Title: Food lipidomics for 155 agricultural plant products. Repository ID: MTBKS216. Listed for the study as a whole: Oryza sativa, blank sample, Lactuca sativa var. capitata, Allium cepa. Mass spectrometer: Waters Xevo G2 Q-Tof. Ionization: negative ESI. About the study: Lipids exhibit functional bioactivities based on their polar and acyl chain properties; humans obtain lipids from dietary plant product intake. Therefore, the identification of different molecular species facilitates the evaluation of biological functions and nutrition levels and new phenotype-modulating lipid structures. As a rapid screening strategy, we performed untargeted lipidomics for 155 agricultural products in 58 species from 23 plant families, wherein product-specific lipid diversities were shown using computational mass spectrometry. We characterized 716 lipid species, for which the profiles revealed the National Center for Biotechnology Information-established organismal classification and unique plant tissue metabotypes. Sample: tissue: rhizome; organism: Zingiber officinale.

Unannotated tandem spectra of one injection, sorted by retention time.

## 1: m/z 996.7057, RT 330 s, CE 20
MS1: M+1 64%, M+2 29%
STRONG (>25%) | 255.233; 279.233; 996.707
WEAK (<25%) | 256.237; 280.233; 734.497; 735.477

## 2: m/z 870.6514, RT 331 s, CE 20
STRONG (>25%) | 368.358; 503.349; 783.596
WEAK (<25%) | 152.996; 179.055; 279.237; 280.235; 367.346; 367.365; 369.370; 415.227; 416.221; 433.230; 437.020; 504.344; 521.362; 687.845; 784.583; 784.622; 785.607; 824.668; 824.713

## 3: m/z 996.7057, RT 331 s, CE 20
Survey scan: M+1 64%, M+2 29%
STRONG (>25%) | 279.233; 996.710
WEAK (<25%) | 255.214; 255.232; 256.240; 280.238

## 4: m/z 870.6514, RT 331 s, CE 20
STRONG (>25%) | 279.236; 367.354; 503.352; 783.564; 784.619; 870.648
WEAK (<25%) | 152.972; 152.996; 154.003; 279.254; 368.340; 368.371; 415.194; 415.229; 416.217; 504.352; 521.335; 521.357; 645.613; 784.565; 824.708; 825.686

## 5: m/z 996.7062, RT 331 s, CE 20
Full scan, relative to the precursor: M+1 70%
STRONG (>25%) | 279.233; 996.707
WEAK (<25%) | 255.232; 279.316; 280.236

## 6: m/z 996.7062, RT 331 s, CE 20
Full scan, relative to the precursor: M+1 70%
STRONG (>25%) | 279.234; 996.705
WEAK (<25%) | 255.232; 256.237; 280.237; 422.195; 734.474

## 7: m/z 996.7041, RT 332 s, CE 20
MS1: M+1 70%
STRONG (>25%) | 255.234; 279.233; 996.707
WEAK (<25%) | 256.231; 280.234; 734.475

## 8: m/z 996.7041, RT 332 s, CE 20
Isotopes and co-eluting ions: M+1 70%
STRONG (>25%) | 255.234; 279.232; 996.704
WEAK (<25%) | 279.190; 280.237

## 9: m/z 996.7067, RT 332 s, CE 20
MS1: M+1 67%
STRONG (>25%) | 255.233; 279.234; 996.703
WEAK (<25%) | 256.235; 280.236

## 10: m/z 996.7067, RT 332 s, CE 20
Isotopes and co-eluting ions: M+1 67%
STRONG (>25%) | 255.234; 279.231; 996.706
WEAK (<25%) | 256.238; 280.237; 734.469

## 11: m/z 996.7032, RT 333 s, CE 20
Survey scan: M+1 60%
STRONG (>25%) | 255.233; 279.235; 996.710
WEAK (<25%) | 256.236; 280.237; 281.237; 734.486

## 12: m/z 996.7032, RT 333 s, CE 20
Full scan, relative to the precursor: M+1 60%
STRONG (>25%) | 255.234; 279.232; 996.708
WEAK (<25%) | 256.234; 280.236; 993.514; 994.012

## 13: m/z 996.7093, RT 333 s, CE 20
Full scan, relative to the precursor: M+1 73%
STRONG (>25%) | 255.234; 279.232; 996.709
WEAK (<25%) | 256.239; 280.238; 734.486

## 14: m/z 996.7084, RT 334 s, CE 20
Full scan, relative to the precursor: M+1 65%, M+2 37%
STRONG (>25%) | 255.233; 279.232; 996.706
WEAK (<25%) | 256.231; 280.238; 734.480

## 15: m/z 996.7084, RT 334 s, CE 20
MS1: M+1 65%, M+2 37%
STRONG (>25%) | 255.232; 279.232; 996.705
WEAK (<25%) | 280.234; 281.248; 422.215

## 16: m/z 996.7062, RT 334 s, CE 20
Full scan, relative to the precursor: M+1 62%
STRONG (>25%) | 255.234; 279.234; 996.701
WEAK (<25%) | 256.240; 279.326; 280.241; 281.240

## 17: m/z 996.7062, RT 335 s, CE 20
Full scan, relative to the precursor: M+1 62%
STRONG (>25%) | 255.232; 279.233; 996.707
WEAK (<25%) | 280.237

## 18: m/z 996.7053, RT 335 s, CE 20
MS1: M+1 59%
STRONG (>25%) | 255.234; 279.232; 996.704
WEAK (<25%) | 279.291; 280.240; 424.216

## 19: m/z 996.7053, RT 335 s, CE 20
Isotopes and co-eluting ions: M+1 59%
STRONG (>25%) | 255.234; 279.234; 996.705
WEAK (<25%) | 256.239; 280.233

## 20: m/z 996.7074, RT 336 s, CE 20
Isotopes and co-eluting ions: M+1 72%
STRONG (>25%) | 255.233; 279.234; 996.710
WEAK (<25%) | 280.234

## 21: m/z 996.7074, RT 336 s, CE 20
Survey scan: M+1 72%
STRONG (>25%) | 255.232; 279.233; 996.702
WEAK (<25%) | 280.243; 734.470

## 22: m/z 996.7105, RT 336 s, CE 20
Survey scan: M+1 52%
STRONG (>25%) | 255.234; 279.231; 996.706
WEAK (<25%) | 201.183; 277.222; 279.262; 280.235; 422.196; 979.593

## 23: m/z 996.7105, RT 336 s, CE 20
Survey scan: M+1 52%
STRONG (>25%) | 255.234; 279.233; 996.709
WEAK (<25%) | 256.237; 280.236

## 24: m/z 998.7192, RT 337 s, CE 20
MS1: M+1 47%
STRONG (>25%) | 255.230; 279.235; 998.725
WEAK (<25%) | 256.237; 280.238

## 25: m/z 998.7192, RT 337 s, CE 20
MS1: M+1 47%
STRONG (>25%) | 279.233; 998.709
WEAK (<25%) | 255.234; 280.235; 736.502; 996.723

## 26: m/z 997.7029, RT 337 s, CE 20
STRONG (>25%) | 255.233; 279.232; 997.708
WEAK (<25%) | 256.229; 280.230; 280.244; 354.930; 422.214

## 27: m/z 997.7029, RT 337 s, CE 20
STRONG (>25%) | 255.231; 279.232; 997.706
WEAK (<25%) | 280.237; 281.244; 425.229

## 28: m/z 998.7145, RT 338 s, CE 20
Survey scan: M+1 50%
STRONG (>25%) | 255.229; 279.233; 998.716
WEAK (<25%) | 256.234; 280.234; 734.466; 996.702

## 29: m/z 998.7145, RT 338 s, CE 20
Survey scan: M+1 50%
STRONG (>25%) | 279.233; 998.720
WEAK (<25%) | 167.905; 255.235; 256.243; 280.234; 391.217; 996.689

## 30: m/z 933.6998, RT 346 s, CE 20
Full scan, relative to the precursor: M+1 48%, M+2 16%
STRONG (>25%) | 933.688
WEAK (<25%) | 605.636; 871.729

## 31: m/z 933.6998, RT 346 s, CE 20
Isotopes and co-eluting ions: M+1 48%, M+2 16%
STRONG (>25%) | 918.749; 933.709
WEAK (<25%) | 178.842; 179.061; 871.692

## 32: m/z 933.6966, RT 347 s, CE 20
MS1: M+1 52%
STRONG (>25%) | 503.334; 708.651; 871.692; 917.518

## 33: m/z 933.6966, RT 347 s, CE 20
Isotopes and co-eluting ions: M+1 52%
STRONG (>25%) | 933.696
WEAK (<25%) | 282.217; 581.624; 690.599; 708.643; 710.659; 870.685; 871.710

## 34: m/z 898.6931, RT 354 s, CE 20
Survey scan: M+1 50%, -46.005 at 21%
STRONG (>25%) | 852.663; 852.707; 853.699
WEAK (<25%) | 101.036; 119.046; 125.024; 163.004; 228.897; 279.241; 407.061; 408.414; 415.247; 531.370; 673.643; 752.764; 810.629; 811.632; 813.622; 853.634; 854.701

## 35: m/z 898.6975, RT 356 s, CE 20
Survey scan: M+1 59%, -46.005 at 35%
STRONG (>25%) | 852.657; 852.712; 853.702
WEAK (<25%) | 101.023; 152.883; 179.052; 180.054; 279.229; 395.385; 412.382; 453.428; 515.340; 530.161; 531.382; 550.408; 672.613; 673.608; 811.617; 812.611; 812.674; 839.637; 854.673

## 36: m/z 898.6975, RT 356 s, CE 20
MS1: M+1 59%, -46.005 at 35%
STRONG (>25%) | 811.618; 852.691
WEAK (<25%) | 152.997; 179.048; 270.857; 278.242; 279.238; 382.842; 395.377; 396.389; 415.215; 441.289; 464.403; 531.378; 549.401; 645.694; 672.611; 690.601; 840.659; 853.691; 853.753; 854.127

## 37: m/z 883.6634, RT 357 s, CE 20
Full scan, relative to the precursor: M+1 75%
STRONG (>25%) | 279.233; 416.241; 517.371; 797.633; 883.654
WEAK (<25%) | 165.988; 200.008; 216.757; 255.244; 282.242; 381.382; 457.721; 520.204; 567.435; 797.589; 870.621

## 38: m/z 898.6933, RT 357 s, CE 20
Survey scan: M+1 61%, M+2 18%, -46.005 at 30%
STRONG (>25%) | 279.244; 529.370; 531.376; 579.429; 672.626; 811.595; 852.635; 852.699; 853.669
WEAK (<25%) | 161.049; 220.837; 298.218; 395.385; 396.385; 411.383; 549.373; 603.609; 673.597; 798.635; 812.648; 840.648; 856.618

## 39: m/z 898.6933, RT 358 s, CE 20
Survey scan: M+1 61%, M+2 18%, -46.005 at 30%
STRONG (>25%) | 395.389; 531.371; 811.594; 811.655; 852.686; 853.692
WEAK (<25%) | 101.023; 119.036; 143.038; 152.999; 277.215; 279.236; 280.228; 396.394; 436.399; 531.433; 531.487; 531.557; 672.627; 673.655; 898.688

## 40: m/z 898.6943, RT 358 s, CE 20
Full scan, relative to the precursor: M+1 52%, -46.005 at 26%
STRONG (>25%) | 279.235; 353.341; 395.400; 852.703; 853.705; 898.688
WEAK (<25%) | 237.218; 280.238; 332.017; 395.358; 411.374; 415.253; 433.252; 481.454; 531.385; 750.822; 811.638; 812.640; 840.615; 840.796; 853.646; 854.717

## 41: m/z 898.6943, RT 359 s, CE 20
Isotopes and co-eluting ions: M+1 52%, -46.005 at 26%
STRONG (>25%) | 279.216; 811.592; 840.670; 852.689
WEAK (<25%) | 101.024; 113.029; 161.041; 280.243; 285.136; 353.377; 395.383; 396.470; 411.385; 532.381; 672.628; 673.650; 690.629; 691.634; 812.615; 853.680; 854.732; 898.685

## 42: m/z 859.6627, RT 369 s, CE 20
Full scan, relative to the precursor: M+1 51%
STRONG (>25%) | 152.178; 859.654
WEAK (<25%) | 564.357; 813.502

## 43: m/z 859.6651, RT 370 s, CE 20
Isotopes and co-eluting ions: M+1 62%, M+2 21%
STRONG (>25%) | 859.669
WEAK (<25%) | 255.232

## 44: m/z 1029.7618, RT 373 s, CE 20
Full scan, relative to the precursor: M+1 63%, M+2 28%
STRONG (>25%) | 255.232; 279.237; 1029.760
WEAK (<25%) | 113.027; 157.014; 256.232; 280.230; 281.249; 487.280; 749.525; 767.551; 768.541; 773.511; 774.531; 791.546

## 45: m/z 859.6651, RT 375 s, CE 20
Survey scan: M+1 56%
STRONG (>25%) | 154.055

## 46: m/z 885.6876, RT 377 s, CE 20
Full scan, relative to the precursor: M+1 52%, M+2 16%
STRONG (>25%) | 114.978; 279.231; 364.247; 381.374; 498.181; 518.363; 537.389; 824.555; 885.686

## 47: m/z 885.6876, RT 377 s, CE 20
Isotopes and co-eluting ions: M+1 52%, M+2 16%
STRONG (>25%) | 152.994; 154.172; 269.099; 292.077; 317.335; 361.299; 381.373; 517.370; 572.854; 797.663; 801.467

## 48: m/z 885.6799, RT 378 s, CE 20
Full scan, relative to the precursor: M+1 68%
STRONG (>25%) | 885.671
WEAK (<25%) | 116.050; 826.651

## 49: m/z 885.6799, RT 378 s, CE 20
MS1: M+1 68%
STRONG (>25%) | 797.602; 885.669
WEAK (<25%) | 172.827; 176.834; 179.059; 256.120; 382.153; 382.390

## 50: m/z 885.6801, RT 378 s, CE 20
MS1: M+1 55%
STRONG (>25%) | 281.252; 797.616; 885.693
WEAK (<25%) | 108.853; 126.846; 339.325; 381.369; 381.396; 472.919; 867.658

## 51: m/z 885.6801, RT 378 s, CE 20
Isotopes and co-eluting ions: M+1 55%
STRONG (>25%) | 381.381; 797.610; 885.693
WEAK (<25%) | 325.253; 583.400

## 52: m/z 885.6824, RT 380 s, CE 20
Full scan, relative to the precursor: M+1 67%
STRONG (>25%) | 121.156; 279.231; 415.799; 832.365; 862.674
WEAK (<25%) | 113.942; 827.650; 842.659; 849.764

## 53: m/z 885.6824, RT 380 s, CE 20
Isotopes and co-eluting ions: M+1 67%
STRONG (>25%) | 132.088; 152.988; 279.241; 282.249; 329.106

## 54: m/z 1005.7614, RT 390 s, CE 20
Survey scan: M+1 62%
STRONG (>25%) | 255.232; 1005.762
WEAK (<25%) | 157.004; 256.232; 256.249; 279.227; 279.244; 280.238; 301.270; 487.298; 743.534; 749.531; 750.513; 751.521; 767.542; 768.534

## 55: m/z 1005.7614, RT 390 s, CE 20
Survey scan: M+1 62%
STRONG (>25%) | 255.229; 1005.764
WEAK (<25%) | 113.025; 157.012; 256.235; 279.231; 387.655; 552.672; 688.687; 743.530; 749.523; 750.517; 767.544; 802.013; 997.402

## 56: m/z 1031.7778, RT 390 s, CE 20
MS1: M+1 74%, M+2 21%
STRONG (>25%) | 255.231; 1031.768
WEAK (<25%) | 157.005; 279.232; 280.234; 281.227; 281.252; 311.254; 319.250; 614.553; 657.460; 733.497; 749.508; 775.509; 775.549; 776.536; 794.523; 1005.780; 1006.756; 1007.769; 1014.530; 1015.060

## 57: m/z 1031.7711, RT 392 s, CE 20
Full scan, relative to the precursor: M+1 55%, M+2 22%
STRONG (>25%) | 255.232; 1031.767
WEAK (<25%) | 113.018; 175.026; 198.913; 232.154; 256.237; 279.233; 281.233; 281.256; 282.245; 487.288; 511.272; 513.339; 724.618; 736.607; 767.494; 769.539; 771.559; 775.545; 776.555; 793.535

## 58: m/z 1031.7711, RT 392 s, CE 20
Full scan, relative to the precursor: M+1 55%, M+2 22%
STRONG (>25%) | 255.236; 1031.777
WEAK (<25%) | 113.032; 120.032; 139.006; 256.227; 256.247; 277.244; 279.226; 280.231; 281.247; 282.258; 487.277; 514.305; 588.684; 670.875; 749.473; 768.486; 770.526; 771.566; 775.551; 844.293

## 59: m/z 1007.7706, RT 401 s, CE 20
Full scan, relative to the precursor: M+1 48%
STRONG (>25%) | 255.229; 1007.779
WEAK (<25%) | 157.015; 256.226; 256.240; 281.243; 487.284; 709.531; 751.543; 752.544; 769.521

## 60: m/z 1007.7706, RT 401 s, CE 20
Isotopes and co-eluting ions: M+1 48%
STRONG (>25%) | 255.230; 1007.776
WEAK (<25%) | 256.233; 281.245; 282.254; 289.245; 487.291; 751.520; 752.550; 756.790; 769.571
